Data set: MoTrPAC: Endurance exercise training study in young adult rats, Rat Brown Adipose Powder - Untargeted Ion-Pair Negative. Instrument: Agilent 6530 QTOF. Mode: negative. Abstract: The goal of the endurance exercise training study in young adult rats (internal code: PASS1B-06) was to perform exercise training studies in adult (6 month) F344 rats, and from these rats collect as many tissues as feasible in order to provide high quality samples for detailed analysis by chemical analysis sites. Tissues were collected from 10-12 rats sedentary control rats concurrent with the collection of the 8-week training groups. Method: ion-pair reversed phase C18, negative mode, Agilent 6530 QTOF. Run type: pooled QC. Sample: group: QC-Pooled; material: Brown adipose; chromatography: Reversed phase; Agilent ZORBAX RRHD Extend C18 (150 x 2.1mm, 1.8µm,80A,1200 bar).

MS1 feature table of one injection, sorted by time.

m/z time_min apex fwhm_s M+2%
654.977 6.29 5.2e3 7 -
660.993 6.29 5.1e3 9 -
525.072 6.29 4.4e3 6 -
1175.035 6.29 4.3e3 6 -
936.989 6.29 4.1e3 7 19
592.977 6.29 3.8e3 6 -
1197.016 6.29 3.3e3 7 -
598.993 6.29 3.2e3 7 48
1099.042 6.29 2.9e3 6 32
1018.997 6.29 2.9e3 8 -
956.974 6.29 2.8e3 20 -
1012.984 6.29 2.5e3 7 -
138.981 6.29 2.3e3 6 -
921.023 6.30 1.1e4 7 13
378.982 6.30 7.4e3 9 -
341.025 6.30 5.6e3 4 -
217.003 6.30 5.4e3 5 -
557.003 6.30 5.4e3 6 -
281.004 6.30 4.1e3 6 -
236.948 6.30 2.9e3 5 -
1105.056 6.30 2.9e3 6 -
1034.964 6.30 2.8e3 8 -
59.015 6.30 2.6e3 6 -
220.984 6.30 2.6e3 6 -
943.003 6.30 2.6e3 7 -
318.978 6.30 2.6e3 5 -
647.030 6.35 2.6e3 9 -
1010.027 6.40 7.5e3 8 -
370.223 6.40 2.6e3 9 -
128.035 6.44 7.8e3 6 -
313.052 6.44 7.6e3 6 -
406.317 6.44 3.9e3 10 -
419.048 6.45 1.0e4 7 -
277.024 6.45 8.3e3 8 -
389.038 6.45 6.4e3 6 -
346.991 6.45 5.3e3 6 -
477.033 6.45 4.2e3 13 -
325.008 6.45 3.7e3 10 -
437.022 6.45 2.8e3 5 -
240.049 6.45 2.6e3 4 -
483.048 6.47 4.6e3 11 -
531.061 6.47 2.9e3 5 -
459.004 6.47 2.4e3 5 -
471.042 6.47 2.4e3 6 -
501.050 6.47 2.3e3 6 -
359.027 6.49 6.0e3 7 -
314.981 6.49 5.2e3 6 -
426.995 6.49 5.0e3 6 -
336.963 6.49 3.4e3 7 -
320.997 6.49 2.7e3 8 -
441.030 6.49 2.7e3 8 -
287.052 6.50 1.3e4 5 -
111.020 6.50 1.1e4 5 -
247.014 6.50 9.4e3 9 -
329.017 6.50 6.8e3 9 -
204.965 6.50 5.6e3 9 -
171.028 6.50 4.9e3 9 -
411.020 6.50 4.1e3 8 -
399.065 6.50 3.8e3 6 -
264.905 6.50 3.4e3 8 -
434.943 6.50 2.8e3 13 -
444.961 6.50 2.7e3 16 -
418.965 6.50 2.7e3 6 -
234.976 6.52 1.0e4 19 53
208.984 6.52 4.3e3 7 -
368.972 6.52 3.6e3 7 -
306.952 6.52 3.6e3 11 -
146.984 6.52 3.1e3 14 -
328.939 6.52 3.1e3 7 -
453.005 6.52 2.7e3 6 -
229.012 6.54 7.9e3 7 -
334.978 6.54 2.7e3 12 -
474.969 6.54 2.7e3 12 -
141.017 6.55 7.7e3 14 -
388.957 6.55 4.7e3 8 -
346.297 6.55 4.6e3 18 -
286.969 6.55 4.5e3 9 -
348.973 6.55 3.4e3 6 -
311.016 6.55 3.0e3 6 -
401.046 6.55 2.6e3 4 -
528.999 6.55 2.2e3 6 -
489.042 6.57 1.1e4 7 -
276.941 6.57 6.1e3 13 -
408.992 6.57 3.7e3 7 -
511.026 6.57 3.6e3 11 -
363.009 6.57 3.6e3 10 -
236.947 6.57 3.4e3 14 -
436.943 6.57 3.4e3 14 -
393.019 6.57 2.9e3 9 -
242.965 6.57 2.6e3 13 -
484.977 6.57 2.5e3 13 -
428.996 6.57 2.5e3 12 -
316.980 6.59 8.9e3 14 -
200.955 6.59 6.7e3 8 -
190.974 6.59 5.8e3 7 -
571.045 6.59 5.2e3 6 -
557.003 6.59 4.2e3 8 -
374.992 6.59 4.2e3 15 -
555.086 6.59 4.2e3 5 -
400.971 6.59 3.6e3 11 -
831.075 6.59 3.6e3 4 -
385.003 6.59 3.5e3 4 -
318.976 6.59 3.4e3 15 -
490.993 6.59 3.4e3 14 -
377.056 6.59 3.3e3 7 -
266.959 6.59 3.2e3 14 -
404.973 6.59 3.1e3 5 -
469.007 6.59 2.9e3 12 -
669.019 6.59 2.8e3 8 -
506.963 6.59 2.8e3 12 -
579.072 6.59 2.6e3 6 -
640.958 6.59 2.6e3 7 -
138.981 6.59 2.5e3 7 -
160.963 6.59 2.5e3 12 -
958.977 6.59 2.4e3 8 -
314.942 6.59 2.3e3 8 -
281.005 6.60 1.1e4 7 -
547.054 6.60 1.0e4 7 -
801.064 6.60 1.0e4 6 -
823.046 6.60 8.5e3 6 -
660.993 6.60 7.7e3 7 -
921.022 6.60 6.0e3 6 -
807.084 6.60 5.3e3 4 -
563.020 6.60 4.9e3 6 -
829.067 6.60 4.0e3 4 -
758.972 6.60 3.5e3 8 -
1083.073 6.60 3.3e3 5 -
599.032 6.60 3.1e3 5 -
194.939 6.60 3.1e3 10 -
936.990 6.60 2.9e3 7 -
817.028 6.60 2.9e3 9 -
1040.980 6.60 2.9e3 6 -
191.020 6.60 2.7e3 17 -
774.939 6.60 2.6e3 8 -
878.931 6.60 2.6e3 6 -
845.038 6.60 2.6e3 5 -
682.978 6.60 2.4e3 9 -
676.960 6.60 2.4e3 8 -
1089.088 6.60 2.4e3 4 -
272.976 6.60 2.4e3 12 -
1105.058 6.60 2.3e3 6 -
1061.092 6.60 2.2e3 6 -
691.003 6.60 2.2e3 7 -
283.069 6.62 8.8e3 6 -
639.010 6.62 7.9e3 8 -
543.098 6.62 6.5e3 4 -
501.061 6.62 5.4e3 7 -
407.173 6.62 5.3e3 5 -
943.004 6.62 5.1e3 7 -
445.011 6.62 4.1e3 11 -
498.940 6.62 3.8e3 11 -
780.954 6.62 3.8e3 10 -
767.107 6.62 3.6e3 5 -
491.114 6.62 3.4e3 4 -
460.979 6.62 3.2e3 11 -
667.014 6.62 3.1e3 5 -
431.151 6.62 3.0e3 5 -
645.023 6.62 3.0e3 8 -
654.979 6.62 3.0e3 6 -
761.087 6.62 2.6e3 4 -
298.024 6.62 2.6e3 10 -
561.077 6.62 2.5e3 6 -
927.038 6.62 2.5e3 4 -
783.072 6.62 2.4e3 4 -
262.995 6.62 2.2e3 7 -
853.051 6.62 2.2e3 4 -
361.072 6.64 1.2e4 7 -
509.085 6.64 1.1e4 6 -
443.075 6.64 8.9e3 5 -
429.155 6.64 6.1e3 5 -
323.041 6.64 6.0e3 6 -
605.051 6.64 5.0e3 6 -
476.958 6.64 5.0e3 11 -
381.036 6.64 4.2e3 7 -
583.062 6.64 4.0e3 7 -
505.141 6.64 3.9e3 5 -
196.896 6.64 3.8e3 7 -
319.041 6.64 3.7e3 5 -
348.980 6.64 3.6e3 4 -
225.065 6.64 3.4e3 5 -
391.082 6.64 3.3e3 6 -
515.105 6.64 3.2e3 5 -
383.050 6.64 3.0e3 5 -
473.086 6.64 2.9e3 5 -
307.069 6.64 2.8e3 6 -
263.038 6.64 2.5e3 6 -
587.143 6.64 2.5e3 4 -
116.051 6.64 2.5e3 6 -
507.135 6.64 2.4e3 4 -
130.945 6.65 9.7e3 14 -
271.037 6.65 9.0e3 4 -
132.924 6.65 5.3e3 14 -
261.039 6.65 4.9e3 4 -
340.994 6.65 4.4e3 11 -
315.096 6.65 4.1e3 6 -
399.027 6.65 4.0e3 6 -
301.055 6.65 4.0e3 4 -
422.998 6.65 3.9e3 14 -
367.089 6.65 3.8e3 6 -
461.047 6.65 3.8e3 14 -
423.026 6.65 3.7e3 15 -
347.030 6.65 3.6e3 7 -
117.929 6.65 3.5e3 8 -
507.076 6.65 3.4e3 6 -
363.067 6.65 3.4e3 5 -
421.012 6.65 3.0e3 4 -
629.037 6.65 3.0e3 4 -
92.928 6.65 2.9e3 5 -
527.076 6.65 2.8e3 6 -
99.926 6.65 2.8e3 15 -
299.006 6.67 1.0e4 14 -
59.015 6.67 7.7e3 16 -
438.994 6.67 5.5e3 11 -
398.981 6.67 4.7e3 14 -
611.145 6.67 3.6e3 20 -
282.958 6.67 3.4e3 12 -
100.934 6.67 3.2e3 13 -
392.966 6.67 3.0e3 14 -
454.966 6.67 2.9e3 9 -
300.040 6.69 1.1e4 14 -
417.009 6.69 4.8e3 6 -
385.049 6.69 3.9e3 6 -
735.031 6.69 2.8e3 4 -
421.069 6.70 1.2e4 4 -
274.992 6.70 9.0e3 8 -
484.959 6.70 7.8e3 4 -
713.048 6.70 7.5e3 6 -
290.965 6.70 6.2e3 10 -
283.021 6.70 5.3e3 6 -
432.982 6.70 5.3e3 4 -
550.994 6.70 5.3e3 5 -
397.079 6.70 5.2e3 4 -
907.042 6.70 4.2e3 5 -
529.004 6.70 3.1e3 4 -
359.006 6.70 3.1e3 3 -
678.955 6.70 2.9e3 8 -
366.955 6.70 2.8e3 7 -
390.932 6.70 2.7e3 3 -
308.929 6.70 2.5e3 9 -
486.956 6.70 2.4e3 4 -
310.925 6.70 2.3e3 8 -
656.974 6.72 6.1e3 9 -
1013.022 6.72 5.1e3 6 -
641.001 6.72 4.9e3 6 -
916.999 6.72 4.8e3 6 -
335.013 6.72 4.7e3 10 -
885.062 6.72 4.5e3 4 -
834.996 6.72 4.1e3 4 -
1038.948 6.72 4.0e3 12 -
813.013 6.72 3.8e3 7 -
437.056 6.72 3.8e3 7 -
1104.987 6.72 3.4e3 5 72
226.927 6.72 2.7e3 8 -
841.005 6.72 2.6e3 6 -
1028.988 6.72 2.3e3 5 -
488.970 6.72 2.3e3 8 -
294.937 6.72 2.3e3 7 -
819.027 6.74 1.1e4 7 -
328.997 6.74 9.3e3 9 -
1179.020 6.74 9.0e3 5 -
1185.036 6.74 7.1e3 6 -
574.966 6.74 7.0e3 10 -
985.024 6.74 6.6e3 6 -
288.943 6.74 6.0e3 8 -
1007.008 6.74 5.6e3 5 -
420.923 6.74 4.6e3 7 -
592.936 6.74 4.1e3 8 -
478.946 6.74 4.1e3 12 -
1079.056 6.74 3.4e3 5 -
1196.992 6.74 3.3e3 4 -
496.917 6.74 2.8e3 7 -
1003.001 6.74 2.5e3 4 -
668.931 6.74 2.2e3 5 -
594.932 6.74 2.2e3 7 -
918.992 6.75 1.2e4 7 16
634.992 6.75 1.2e4 7 13
742.968 6.75 1.0e4 6 50
914.982 6.75 9.4e3 5 -
1112.987 6.75 9.1e3 7 23
1108.977 6.75 8.8e3 5 -
250.974 6.75 7.7e3 5 -
470.901 6.75 7.4e3 6 -
1016.968 6.75 7.2e3 6 -
380.977 6.75 6.0e3 7 -
468.900 6.75 5.5e3 4 -
936.963 6.75 5.4e3 6 -
467.901 6.75 5.3e3 5 -
178.885 6.75 5.3e3 8 -
1163.052 6.75 5.1e3 4 -
1110.982 6.75 5.0e3 4 -
1130.959 6.75 4.7e3 5 -
1194.996 6.75 4.6e3 6 -
822.971 6.75 4.6e3 7 -
458.961 6.75 4.4e3 6 -
650.959 6.75 4.3e3 8 -
994.985 6.75 4.3e3 5 -
1001.002 6.75 4.2e3 5 -
764.949 6.75 3.6e3 7 -
1083.988 6.75 3.6e3 4 -
1034.942 6.75 3.5e3 6 -
1188.981 6.75 3.5e3 5 -
642.915 6.75 3.3e3 4 -
517.040 6.75 3.1e3 7 -
1157.031 6.75 2.9e3 4 -
640.913 6.75 2.9e3 4 -
639.914 6.75 2.7e3 5 -
881.039 6.75 2.4e3 5 -
840.945 6.75 2.3e3 4 -
295.887 6.75 2.3e3 6 -
460.958 6.75 2.2e3 5 -
1132.961 6.75 2.2e3 6 -
746.979 6.77 1.0e4 7 -
828.988 6.77 9.3e3 7 23
925.007 6.77 8.6e3 9 -
1022.983 6.77 4.8e3 10 -
464.919 6.77 4.3e3 5 -
666.058 6.77 3.9e3 6 -
469.902 6.77 3.8e3 5 -
844.956 6.77 3.7e3 7 -
298.887 6.77 3.3e3 6 -
1119.001 6.77 3.2e3 6 -
466.904 6.77 3.0e3 5 -
570.282 6.77 2.6e3 7 -
534.188 6.77 2.5e3 8 -
306.894 6.77 2.2e3 5 -
752.994 6.79 4.6e3 10 -
940.975 6.79 4.4e3 8 -
272.953 6.79 3.3e3 5 -
1134.969 6.79 2.6e3 7 -
502.988 6.80 8.6e3 5 45
679.010 6.80 3.9e3 4 -
513.017 6.80 3.6e3 8 -
580.983 6.80 3.4e3 11 -
768.960 6.80 3.1e3 5 -
299.006 6.80 2.6e3 4 -
946.987 6.80 2.4e3 8 -
332.970 6.82 8.0e3 4 -
506.999 6.82 5.6e3 4 -
611.045 6.82 4.3e3 9 -
524.971 6.82 4.0e3 4 -
401.023 6.82 3.4e3 13 -
482.103 6.82 3.4e3 5 -
454.016 6.87 1.1e4 5 -
288.021 6.89 9.6e3 5 -
1152.005 6.89 7.9e3 5 -
128.015 6.89 7.6e3 5 -
844.969 6.89 6.9e3 6 -
177.006 6.89 5.3e3 5 -
409.917 6.89 4.9e3 4 -
567.018 6.89 4.5e3 6 -
533.925 6.89 3.8e3 4 -
210.056 6.89 3.7e3 5 -
1114.061 6.89 3.7e3 4 -
481.018 6.89 3.3e3 7 -
1160.104 6.89 3.1e3 5 -
260.047 6.89 2.9e3 4 -
1131.028 6.89 2.8e3 4 -
153.043 6.89 2.5e3 4 -
301.003 6.89 2.5e3 4 -
1182.080 6.89 2.4e3 4 -
180.813 6.89 2.3e3 4 -
143.024 6.90 1.0e4 5 -
997.987 6.90 9.3e3 4 63
254.038 6.90 9.2e3 4 -
942.075 6.90 8.1e3 4 -
228.062 6.90 4.8e3 4 -
895.028 6.90 4.4e3 4 -
327.938 6.90 4.1e3 4 -
740.921 6.90 3.6e3 4 -
738.925 6.90 3.5e3 5 -
179.019 6.90 3.2e3 4 -
1055.999 6.90 3.0e3 5 -
358.933 6.90 3.0e3 4 -
1154.005 6.90 2.5e3 4 -
1193.951 6.90 2.2e3 5 -
986.031 6.92 1.1e4 4 -
485.970 6.92 1.0e4 7 -
748.965 6.92 9.6e3 4 -
1062.014 6.92 8.9e3 4 -
190.990 6.92 7.8e3 5 -
498.024 6.92 7.2e3 5 -
690.952 6.92 6.7e3 4 -
665.969 6.92 5.4e3 4 -
936.048 6.92 5.1e3 4 -
734.944 6.92 4.4e3 5 -
1060.011 6.92 3.8e3 4 -
431.891 6.92 3.4e3 4 -
770.942 6.92 3.1e3 4 -
1159.024 6.92 3.1e3 9 -
1095.948 6.92 3.0e3 4 -
736.933 6.92 2.7e3 4 -
1171.974 6.92 2.5e3 5 -
1008.010 6.92 2.4e3 13 -
1104.072 6.92 2.2e3 4 -
1002.997 6.94 4.6e3 5 -
410.998 6.94 3.0e3 5 -
1019.971 6.94 2.9e3 5 -
923.962 6.94 2.6e3 5 -
1085.004 6.94 2.2e3 5 -
1117.930 6.94 2.2e3 5 -
